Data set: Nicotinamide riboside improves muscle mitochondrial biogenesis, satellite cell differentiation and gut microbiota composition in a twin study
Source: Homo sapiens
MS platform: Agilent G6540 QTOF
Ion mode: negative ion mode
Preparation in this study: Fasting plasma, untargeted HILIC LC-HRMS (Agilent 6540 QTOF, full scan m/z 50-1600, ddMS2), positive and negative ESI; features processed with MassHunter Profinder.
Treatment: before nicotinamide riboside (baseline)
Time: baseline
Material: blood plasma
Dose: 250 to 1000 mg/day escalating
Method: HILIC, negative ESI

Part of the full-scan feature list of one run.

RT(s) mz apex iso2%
436 687.002 9.5e2 -
436 306.998 9.4e2 -
436 334.992 1.1e3 -
436 544.998 1.0e3 -
437 516.996 1.2e3 -
437 294.985 1.1e3 -
437 318.990 1.0e3 -
437 763.002 9.7e2 -
438 508.994 1.1e3 -
439 470.989 1.0e3 -
439 268.991 9.9e2 -
440 535.001 1.0e3 -
440 392.990 1.0e3 -
440 636.999 9.4e2 -
440 530.998 1.2e3 -
440 498.993 1.1e3 -
440 456.995 1.1e3 -
440 537.002 1.0e3 -
440 394.992 9.7e2 -
441 388.998 1.0e3 -
442 322.993 9.8e2 -
442 594.998 9.4e2 -
442 324.992 1.3e3 -
442 376.989 1.1e3 -
442 348.988 1.0e3 -
442 564.998 9.6e2 -
443 468.995 1.3e3 -
443 258.999 1.1e3 -
443 423.000 1.1e3 -
443 480.991 1.1e3 -
443 376.994 1.1e3 -
443 388.991 1.0e3 -
443 306.995 9.8e2 -
443 302.990 9.7e2 -
443 520.994 9.6e2 -
444 564.996 1.0e3 -
444 518.995 9.7e2 -
444 358.995 1.5e3 -
444 420.995 1.2e3 -
444 486.996 1.0e3 -
444 404.993 1.0e3 -
444 338.998 9.6e2 -
444 616.994 9.3e2 -
445 410.994 1.0e3 -
446 400.992 1.2e3 -
446 450.996 1.1e3 -
447 336.993 9.6e2 -
447 316.990 9.5e2 -
447 458.991 1.1e3 -
447 386.993 1.0e3 -
447 662.997 9.6e2 -
447 727.013 9.4e2 -
448 602.997 1.2e3 -
448 384.991 1.0e3 -
448 454.998 1.0e3 -
448 418.991 1.2e3 -
448 596.996 9.5e2 -
449 300.993 1.0e3 -
450 354.996 1.3e3 -
450 518.995 1.1e3 -
450 654.999 9.6e2 -
450 372.993 1.1e3 -
450 500.997 1.0e3 -
450 452.997 9.9e2 -
451 466.994 1.3e3 -
451 698.996 9.7e2 -
451 582.988 9.5e2 -
451 352.997 1.5e3 -
451 244.988 1.5e3 -
451 314.988 1.1e3 -
451 470.997 1.0e3 -
451 256.985 9.5e2 -
451 570.993 9.5e2 -
453 504.998 1.2e3 -
454 478.994 9.5e2 -
455 468.995 9.6e2 -
455 338.989 9.3e2 -
455 432.996 1.2e3 -
456 160.842 1.0e3 -
456 474.995 1.0e3 -
456 162.839 1.0e3 -
457 218.989 1.1e3 -
457 418.993 1.0e3 -
457 340.994 1.0e3 -
457 344.985 9.4e2 -
458 440.998 1.2e3 -
458 192.990 1.1e3 -
458 258.999 9.5e2 -
458 294.983 1.1e3 -
458 496.996 1.0e3 -
458 585.000 9.8e2 -
459 368.991 1.2e3 -
459 423.001 1.1e3 -
459 343.994 1.0e3 -
459 398.996 9.7e2 -
459 278.992 9.4e2 -
459 406.994 1.2e3 -
459 695.003 1.2e3 -
459 482.997 1.1e3 -
459 440.993 1.1e3 -
459 575.001 1.0e3 -
459 334.990 1.0e3 -
460 516.995 1.2e3 -
460 434.992 1.1e3 -
460 522.989 1.1e3 -
460 533.001 1.0e3 -
460 534.998 9.9e2 -
461 324.992 1.4e3 -
461 458.993 1.2e3 -
461 416.996 1.1e3 -
461 339.002 1.0e3 -
461 556.991 9.4e2 -
462 523.001 1.1e3 -
462 396.991 9.4e2 -
462 384.994 1.3e3 -
462 390.998 1.1e3 -
462 322.993 9.3e2 -
463 420.998 1.1e3 -
464 376.992 1.2e3 -
464 515.001 1.2e3 -
464 498.999 1.1e3 -
464 502.997 1.0e3 -
464 346.996 9.6e2 -
464 434.998 1.1e3 -
464 380.995 1.1e3 -
466 400.999 1.0e3 -
466 605.000 1.0e3 -
466 402.997 9.8e2 -
467 338.993 1.1e3 -
467 450.993 1.0e3 -
467 344.987 1.0e3 -
467 638.998 9.4e2 -
467 595.000 1.0e3 -
468 472.996 1.3e3 -
468 452.995 1.0e3 -
468 342.990 1.0e3 -
468 586.994 9.8e2 -
469 646.999 1.1e3 -
469 354.989 1.1e3 -
469 490.995 1.0e3 -
470 554.998 1.0e3 -
470 322.996 1.1e3 -
470 717.005 9.8e2 -
470 230.987 9.6e2 -
470 364.997 9.3e2 -
471 294.985 1.1e3 -
471 412.997 1.0e3 -
471 474.994 9.9e2 -
472 552.996 1.1e3 -
472 422.999 1.0e3 -
472 386.991 1.1e3 -
472 578.998 9.9e2 -
472 456.989 9.8e2 -
472 426.990 9.4e2 -
473 390.999 1.1e3 -
473 609.002 9.7e2 -
473 502.994 9.7e2 -
473 598.997 1.3e3 -
473 580.997 1.2e3 -
473 336.987 1.0e3 -
473 540.994 9.4e2 -
474 308.997 1.3e3 -
474 418.991 1.2e3 -
474 514.997 9.8e2 -
475 416.997 9.9e2 -
476 334.995 1.2e3 -
476 396.992 1.1e3 -
476 452.990 9.3e2 -
477 356.990 1.4e3 -
477 441.000 1.2e3 -
477 400.996 9.5e2 -
477 455.001 1.1e3 -
477 627.008 1.1e3 -
477 394.985 9.9e2 -
478 344.991 9.4e2 -
478 615.006 9.4e2 -
478 382.996 1.1e3 -
478 713.002 9.7e2 -
478 366.996 9.5e2 -
479 470.995 1.1e3 -
479 522.997 1.0e3 -
479 384.994 1.0e3 -
479 478.995 9.8e2 -
479 641.005 9.8e2 -
479 669.003 9.4e2 -
479 510.998 9.4e2 -
480 408.993 1.1e3 -
480 423.000 1.0e3 -
480 536.999 1.0e3 -
480 392.990 9.4e2 -
480 607.004 9.3e2 -
480 546.997 1.4e3 -
480 404.996 1.1e3 -
480 256.988 1.0e3 -
480 466.997 9.3e2 -
481 504.999 1.4e3 -
481 300.993 1.0e3 -
481 428.993 9.6e2 -
481 262.994 9.5e2 -
481 446.994 9.5e2 -
